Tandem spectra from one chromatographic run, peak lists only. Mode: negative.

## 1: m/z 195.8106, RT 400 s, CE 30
> 15 % at m/z 160.8418 / 195.8105.
≤ 15 % at m/z 128.0099.

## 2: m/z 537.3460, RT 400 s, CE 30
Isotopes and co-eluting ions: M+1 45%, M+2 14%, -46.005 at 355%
> 15 % at m/z 434.2646 / 435.2614.
≤ 15 % at m/z 80.9651 / 100.9332 / 213.0953 / 217.0904 / 281.0511 / 351.2533 / 415.1973 / 534.9681 / 535.7982.

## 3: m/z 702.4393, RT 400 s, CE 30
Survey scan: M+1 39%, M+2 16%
> 15 % at m/z 116.9283.
≤ 15 % at m/z 117.9288 / 311.2221 / 655.6070 / 656.6053.

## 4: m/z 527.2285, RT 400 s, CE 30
> 15 % at m/z 100.9334 / 433.2620.
≤ 15 % at m/z 101.9335 / 118.0661 / 139.9441 / 246.9700 / 247.9714 / 403.1770 / 447.2172 / 481.2224 / 491.2070 / 509.2174 / 527.2244.

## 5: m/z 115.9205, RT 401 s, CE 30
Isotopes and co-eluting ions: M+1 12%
> 15 % at m/z 115.9205.
≤ 15 % at m/z 99.9257.

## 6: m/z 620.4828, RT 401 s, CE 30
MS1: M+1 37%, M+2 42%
> 15 % at m/z 83.8937 / 116.9283 / 160.8411 / 262.9889 / 320.2582.

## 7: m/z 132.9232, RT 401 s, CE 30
> 15 % at m/z 100.9334 / 115.9204 / 132.9229.

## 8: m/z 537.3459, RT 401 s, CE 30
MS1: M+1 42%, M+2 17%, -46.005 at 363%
> 15 % at m/z 213.0943 / 351.2518 / 434.2632 / 435.2614.
≤ 15 % at m/z 80.9650 / 100.9334 / 103.0976 / 152.9958 / 217.0934 / 235.7394 / 235.8735 / 281.0516 / 415.1994 / 436.2666.

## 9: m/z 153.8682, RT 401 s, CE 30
> 15 % at m/z 153.8683.
≤ 15 % at m/z 85.0888.

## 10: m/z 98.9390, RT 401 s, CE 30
> 15 % at m/z 98.9389.
≤ 15 % at m/z 97.9313.

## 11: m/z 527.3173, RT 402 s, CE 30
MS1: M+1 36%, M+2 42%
> 15 % at m/z 100.9333 / 433.2621.
≤ 15 % at m/z 101.9336 / 403.1741 / 434.2651.

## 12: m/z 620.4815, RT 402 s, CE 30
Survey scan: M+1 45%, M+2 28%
> 15 % at m/z 116.9282 / 129.0124 / 378.1727 / 403.3637.

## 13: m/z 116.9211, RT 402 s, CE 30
> 15 % at m/z 99.9257.

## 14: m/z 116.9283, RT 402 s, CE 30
> 15 % at m/z 116.9283.
≤ 15 % at m/z 99.9256.

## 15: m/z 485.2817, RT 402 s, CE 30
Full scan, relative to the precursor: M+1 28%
> 15 % at m/z 485.2816.
≤ 15 % at m/z 53.9212 / 100.9333 / 116.9282 / 214.0846 / 234.9525 / 246.1563 / 323.6810 / 344.7907.

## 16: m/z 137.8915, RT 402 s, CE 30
> 15 % at m/z 137.8914.
≤ 15 % at m/z 136.8914 / 137.0224 / 138.0188.

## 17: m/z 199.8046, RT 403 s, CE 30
> 15 % at m/z 162.8388 / 164.8358 / 199.8046.
≤ 15 % at m/z 99.9256.

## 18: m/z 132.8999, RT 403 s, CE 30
> 15 % at m/z 100.9334 / 115.9205 / 132.9000.

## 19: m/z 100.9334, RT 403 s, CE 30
> 15 % at m/z 100.9334.
≤ 15 % at m/z 99.9254.

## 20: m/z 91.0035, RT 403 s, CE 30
> 15 % at m/z 44.9981.

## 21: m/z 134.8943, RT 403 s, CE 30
> 15 % at m/z 134.8943.
≤ 15 % at m/z 134.8676 / 134.9216.

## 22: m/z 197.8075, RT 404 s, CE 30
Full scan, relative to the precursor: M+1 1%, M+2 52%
> 15 % at m/z 160.8418 / 162.8388 / 197.8075.

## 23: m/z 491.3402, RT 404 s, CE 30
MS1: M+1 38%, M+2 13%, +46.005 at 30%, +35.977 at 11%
> 15 % at m/z 433.2612.
≤ 15 % at m/z 434.2638.

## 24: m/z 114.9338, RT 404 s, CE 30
> 15 % at m/z 114.9339.
≤ 15 % at m/z 71.0136 / 97.9311 / 99.9256.

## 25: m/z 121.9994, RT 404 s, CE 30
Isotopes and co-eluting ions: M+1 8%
> 15 % at m/z 41.9985 / 121.9993.

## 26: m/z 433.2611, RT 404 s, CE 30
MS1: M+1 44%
> 15 % at m/z 433.2619.
≤ 15 % at m/z 78.9591 / 152.9956.

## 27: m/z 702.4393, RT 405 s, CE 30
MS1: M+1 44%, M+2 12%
> 15 % at m/z 116.9283 / 655.6072.
≤ 15 % at m/z 117.9287 / 634.4387 / 656.6105.

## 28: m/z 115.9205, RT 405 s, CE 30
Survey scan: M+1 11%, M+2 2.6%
> 15 % at m/z 115.9204.
≤ 15 % at m/z 99.9257.

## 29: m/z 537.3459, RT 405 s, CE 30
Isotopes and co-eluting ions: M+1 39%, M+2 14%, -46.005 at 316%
> 15 % at m/z 434.2641 / 435.2615.
≤ 15 % at m/z 80.9656 / 213.0953 / 217.0905 / 237.1690 / 280.8840 / 281.0512 / 351.2532 / 433.2610 / 436.2640 / 482.2883 / 531.3352.

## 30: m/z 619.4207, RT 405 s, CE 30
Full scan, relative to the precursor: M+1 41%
> 15 % at m/z 116.9291.

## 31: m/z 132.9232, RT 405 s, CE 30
> 15 % at m/z 100.9334 / 115.9204 / 132.9228.

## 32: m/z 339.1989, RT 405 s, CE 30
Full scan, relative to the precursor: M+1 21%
> 15 % at m/z 339.1966.
≤ 15 % at m/z 129.9287 / 163.1132.

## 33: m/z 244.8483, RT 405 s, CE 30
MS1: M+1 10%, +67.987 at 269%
> 15 % at m/z 99.9256 / 200.8583.
≤ 15 % at m/z 121.9004 / 123.9830 / 180.9887 / 200.8330 / 201.8573 / 216.8528.

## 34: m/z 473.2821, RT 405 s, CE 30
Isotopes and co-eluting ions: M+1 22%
> 15 % at m/z 473.2814.
≤ 15 % at m/z 75.8889 / 91.9506 / 224.2196 / 225.1273 / 429.3409.

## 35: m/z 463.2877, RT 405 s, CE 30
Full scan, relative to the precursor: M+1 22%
> 15 % at m/z 405.2307 / 463.2876.
≤ 15 % at m/z 96.9599 / 405.1611 / 419.2472.

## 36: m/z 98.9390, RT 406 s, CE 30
> 15 % at m/z 98.9389.
≤ 15 % at m/z 97.9312.

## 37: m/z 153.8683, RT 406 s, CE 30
> 15 % at m/z 153.8684.

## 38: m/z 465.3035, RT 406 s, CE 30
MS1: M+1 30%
> 15 % at m/z 465.3028.
≤ 15 % at m/z 96.9599.

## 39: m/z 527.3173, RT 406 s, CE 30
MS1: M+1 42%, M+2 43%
> 15 % at m/z 433.2621.
≤ 15 % at m/z 100.9333 / 434.2608 / 527.3153.

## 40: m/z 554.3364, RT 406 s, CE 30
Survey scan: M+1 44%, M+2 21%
> 15 % at m/z 61.9883 / 255.2338 / 267.2322 / 298.2746 / 310.2749 / 494.3585.
≤ 15 % at m/z 98.0598 / 174.8775 / 206.9949 / 254.2484 / 280.2638 / 296.2580 / 508.4774 / 518.4936.

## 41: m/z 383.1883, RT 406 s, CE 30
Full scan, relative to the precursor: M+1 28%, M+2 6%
> 15 % at m/z 116.9284 / 383.1884.
≤ 15 % at m/z 84.9386 / 99.9257 / 100.9334 / 321.1878 / 337.3473 / 339.1982 / 365.1761.

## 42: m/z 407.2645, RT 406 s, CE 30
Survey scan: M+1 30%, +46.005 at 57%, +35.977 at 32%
> 15 % at m/z 175.1157.
≤ 15 % at m/z 231.1422 / 333.2295 / 389.2517.

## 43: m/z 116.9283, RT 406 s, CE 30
> 15 % at m/z 116.9283.
≤ 15 % at m/z 99.9256.

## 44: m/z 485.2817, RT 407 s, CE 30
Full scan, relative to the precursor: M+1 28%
> 15 % at m/z 485.2814.
≤ 15 % at m/z 53.9212 / 81.0195 / 100.9336 / 116.9282 / 283.9658 / 350.8366 / 382.2504 / 439.2876.

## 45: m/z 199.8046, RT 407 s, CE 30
> 15 % at m/z 162.8389 / 164.8359 / 199.8047.
≤ 15 % at m/z 55.9159 / 99.9256 / 171.8046.

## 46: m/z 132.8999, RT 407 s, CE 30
> 15 % at m/z 100.9334 / 115.9205 / 132.9000.
≤ 15 % at m/z 116.9203.

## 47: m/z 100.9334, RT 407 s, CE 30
> 15 % at m/z 100.9334.
≤ 15 % at m/z 99.9257.

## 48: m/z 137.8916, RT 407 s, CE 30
> 15 % at m/z 137.8914.
≤ 15 % at m/z 136.8916.

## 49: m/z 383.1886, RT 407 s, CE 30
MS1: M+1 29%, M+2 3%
> 15 % at m/z 84.9386 / 100.9333 / 116.9283 / 117.9284 / 322.1911 / 340.2009.
≤ 15 % at m/z 85.9388 / 99.9257 / 101.9335 / 337.3465 / 338.3499 / 339.1972 / 366.1800 / 383.1890.

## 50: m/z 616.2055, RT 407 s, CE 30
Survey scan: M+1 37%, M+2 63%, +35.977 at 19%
> 15 % at m/z 350.2362 / 616.2050.
≤ 15 % at m/z 342.3016 / 343.3028 / 364.2514 / 465.3019 / 570.5055.

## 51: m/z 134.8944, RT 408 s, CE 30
> 15 % at m/z 134.8944.
≤ 15 % at m/z 134.8676 / 134.9153 / 134.9216.

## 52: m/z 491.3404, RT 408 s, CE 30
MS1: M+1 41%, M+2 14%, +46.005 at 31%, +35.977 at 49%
> 15 % at m/z 433.2614.
≤ 15 % at m/z 434.2640.

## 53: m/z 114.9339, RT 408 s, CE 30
> 15 % at m/z 114.9338.
≤ 15 % at m/z 97.9311 / 99.9256.

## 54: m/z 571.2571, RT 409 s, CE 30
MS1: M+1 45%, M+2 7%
> 15 % at m/z 116.9283 / 184.9543 / 571.2554.
≤ 15 % at m/z 100.9334 / 126.9490 / 154.9439 / 170.9389 / 182.9389 / 198.9337 / 256.9391 / 313.2368 / 314.2384 / 509.2567 / 553.2480.

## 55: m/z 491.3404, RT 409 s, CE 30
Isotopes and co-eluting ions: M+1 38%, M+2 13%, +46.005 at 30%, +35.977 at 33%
> 15 % at m/z 434.2642 / 435.2614.
≤ 15 % at m/z 436.2621.

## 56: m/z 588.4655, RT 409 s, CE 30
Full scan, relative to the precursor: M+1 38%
> 15 % at m/z 588.4648.
≤ 15 % at m/z 329.2864 / 336.2207 / 350.2361.

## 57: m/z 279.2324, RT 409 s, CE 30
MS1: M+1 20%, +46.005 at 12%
> 15 % at m/z 279.2321.
≤ 15 % at m/z 279.3136.

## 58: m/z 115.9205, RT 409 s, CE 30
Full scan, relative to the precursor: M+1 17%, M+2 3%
> 15 % at m/z 115.9204.
≤ 15 % at m/z 99.9256.

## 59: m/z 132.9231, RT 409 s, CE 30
> 15 % at m/z 100.9334 / 115.9204 / 132.9230.

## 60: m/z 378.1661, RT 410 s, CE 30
> 15 % at m/z 84.9386 / 99.9256 / 100.9334 / 114.9339 / 116.9283 / 317.1572 / 335.1676 / 361.1466 / 378.1661.
≤ 15 % at m/z 82.9442 / 97.9312 / 98.9390 / 343.1360 / 360.1559.

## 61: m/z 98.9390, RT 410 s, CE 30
> 15 % at m/z 98.9389.
≤ 15 % at m/z 97.9311.

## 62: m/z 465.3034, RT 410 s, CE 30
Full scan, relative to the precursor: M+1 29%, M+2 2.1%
> 15 % at m/z 465.3029.
≤ 15 % at m/z 96.9599.

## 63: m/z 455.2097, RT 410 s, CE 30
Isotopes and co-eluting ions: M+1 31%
> 15 % at m/z 100.9334 / 116.9283 / 154.9439 / 172.9544.
≤ 15 % at m/z 71.0138 / 110.9542 / 128.9650 / 281.2484 / 365.1782 / 381.1728 / 411.3264.

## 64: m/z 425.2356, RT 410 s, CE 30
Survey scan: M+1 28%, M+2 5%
> 15 % at m/z 116.9283 / 425.2355.
≤ 15 % at m/z 84.9385 / 98.9389 / 99.9256 / 100.9334 / 363.2357 / 381.2461 / 407.2246.

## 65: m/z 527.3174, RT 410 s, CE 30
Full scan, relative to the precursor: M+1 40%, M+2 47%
> 15 % at m/z 433.2621.
≤ 15 % at m/z 100.9334 / 198.8631.

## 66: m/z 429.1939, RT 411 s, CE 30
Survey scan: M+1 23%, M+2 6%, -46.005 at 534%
> 15 % at m/z 100.9334.
≤ 15 % at m/z 116.9283 / 154.9439 / 172.9543.

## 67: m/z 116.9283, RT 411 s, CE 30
> 15 % at m/z 116.9283.
≤ 15 % at m/z 99.9256.

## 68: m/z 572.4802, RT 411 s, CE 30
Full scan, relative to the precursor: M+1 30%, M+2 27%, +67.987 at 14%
> 15 % at m/z 79.9575 / 80.9651 / 100.9335 / 116.9283 / 117.9279 / 223.1346 / 279.2337 / 300.1618 / 373.8650 / 402.1863 / 443.3572 / 529.2631 / 554.4173 / 555.4322.

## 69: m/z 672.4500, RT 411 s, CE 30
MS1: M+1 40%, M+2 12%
> 15 % at m/z 116.9283.
≤ 15 % at m/z 626.5706.

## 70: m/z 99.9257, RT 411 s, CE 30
> 15 % at m/z 99.9256.
≤ 15 % at m/z 83.9309.

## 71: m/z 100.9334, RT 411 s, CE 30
> 15 % at m/z 100.9333.
≤ 15 % at m/z 99.9255.

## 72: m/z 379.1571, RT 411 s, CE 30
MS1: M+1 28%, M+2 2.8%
> 15 % at m/z 98.9389 / 99.9257 / 100.9254 / 100.9332 / 101.9234 / 114.9338 / 116.9283 / 117.9285 / 118.9258 / 319.1551 / 337.1598 / 337.2038 / 345.1385 / 363.1450.

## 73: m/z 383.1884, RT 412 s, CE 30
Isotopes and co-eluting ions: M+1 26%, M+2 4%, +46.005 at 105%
> 15 % at m/z 116.9283 / 383.1881.
≤ 15 % at m/z 84.9386 / 99.9258 / 100.9334 / 321.1885 / 337.3462 / 339.1987 / 365.1783.

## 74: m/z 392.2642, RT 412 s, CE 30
> 15 % at m/z 109.8934 / 130.0877 / 290.8254.

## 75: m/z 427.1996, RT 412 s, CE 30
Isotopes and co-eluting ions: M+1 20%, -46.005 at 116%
> 15 % at m/z 98.9390 / 100.9334.
≤ 15 % at m/z 75.0086 / 116.9282 / 170.9602 / 337.1676.

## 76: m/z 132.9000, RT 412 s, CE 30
> 15 % at m/z 100.9334 / 115.9204 / 132.9000.
≤ 15 % at m/z 116.9204.

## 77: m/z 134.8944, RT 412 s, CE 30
> 15 % at m/z 134.8943.
≤ 15 % at m/z 134.8658 / 134.9217.

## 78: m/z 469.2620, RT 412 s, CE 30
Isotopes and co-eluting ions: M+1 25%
> 15 % at m/z 100.9334.
≤ 15 % at m/z 241.2164.

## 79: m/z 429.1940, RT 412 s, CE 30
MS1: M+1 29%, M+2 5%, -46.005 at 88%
> 15 % at m/z 100.9334 / 101.9335 / 102.9313.
≤ 15 % at m/z 172.9545 / 173.9552 / 174.9534 / 383.1763.

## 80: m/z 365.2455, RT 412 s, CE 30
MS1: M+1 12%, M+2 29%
> 15 % at m/z 116.9281 / 180.8912 / 327.2907.

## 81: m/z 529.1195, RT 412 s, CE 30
> 15 % at m/z 200.8585.
≤ 15 % at m/z 433.2619 / 434.2653 / 435.2634.

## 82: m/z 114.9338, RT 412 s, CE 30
> 15 % at m/z 114.9338.
≤ 15 % at m/z 97.9311 / 99.9257.

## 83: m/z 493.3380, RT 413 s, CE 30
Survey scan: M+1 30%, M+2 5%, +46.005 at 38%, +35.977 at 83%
> 15 % at m/z 434.2639 / 435.2614.
≤ 15 % at m/z 436.2627.

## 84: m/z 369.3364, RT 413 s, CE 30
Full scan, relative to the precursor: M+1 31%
> 15 % at m/z 369.3361.
≤ 15 % at m/z 323.3312.

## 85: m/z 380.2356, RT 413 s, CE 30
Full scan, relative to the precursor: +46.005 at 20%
> 15 % at m/z 116.9283 / 334.2300.
≤ 15 % at m/z 84.9384 / 99.9256 / 100.9256 / 100.9335 / 117.9284 / 275.1507 / 276.1517 / 318.1596 / 333.2280 / 336.1695 / 344.1383 / 362.1487.

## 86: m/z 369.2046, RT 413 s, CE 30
> 15 % at m/z 323.3311.

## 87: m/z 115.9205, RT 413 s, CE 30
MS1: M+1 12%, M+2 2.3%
> 15 % at m/z 115.9204.
≤ 15 % at m/z 99.9257.

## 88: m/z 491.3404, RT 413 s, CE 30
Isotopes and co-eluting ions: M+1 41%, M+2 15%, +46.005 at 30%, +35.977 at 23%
> 15 % at m/z 434.2639 / 435.2615.
≤ 15 % at m/z 436.2623.

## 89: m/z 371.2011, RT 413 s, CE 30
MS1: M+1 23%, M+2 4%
> 15 % at m/z 100.9335 / 324.3353.
≤ 15 % at m/z 325.3390.

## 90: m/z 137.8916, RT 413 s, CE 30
> 15 % at m/z 137.8914.
≤ 15 % at m/z 136.8916 / 137.9192.

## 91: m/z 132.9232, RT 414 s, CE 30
> 15 % at m/z 100.9334 / 115.9204 / 132.9228.

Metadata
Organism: Mus musculus
Mass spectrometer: Thermo Orbitrap Exploris 120
Study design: Young mice were gavaged with sodium fluoride at low or high dose or with saline for 8 weeks to test how fluoride affects the intestinal barrier and gut microbiota. Ileal contents were profiled by untargeted metabolomics to link metabolite changes to barrier and cytoskeleton effects.
Sample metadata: strain: C57BL/6J; time: 8 weeks; treatment: sodium fluoride (gavage); material: ileal contents; dose: 24 mg/kg; extract: 80% methanol-water
Dataset: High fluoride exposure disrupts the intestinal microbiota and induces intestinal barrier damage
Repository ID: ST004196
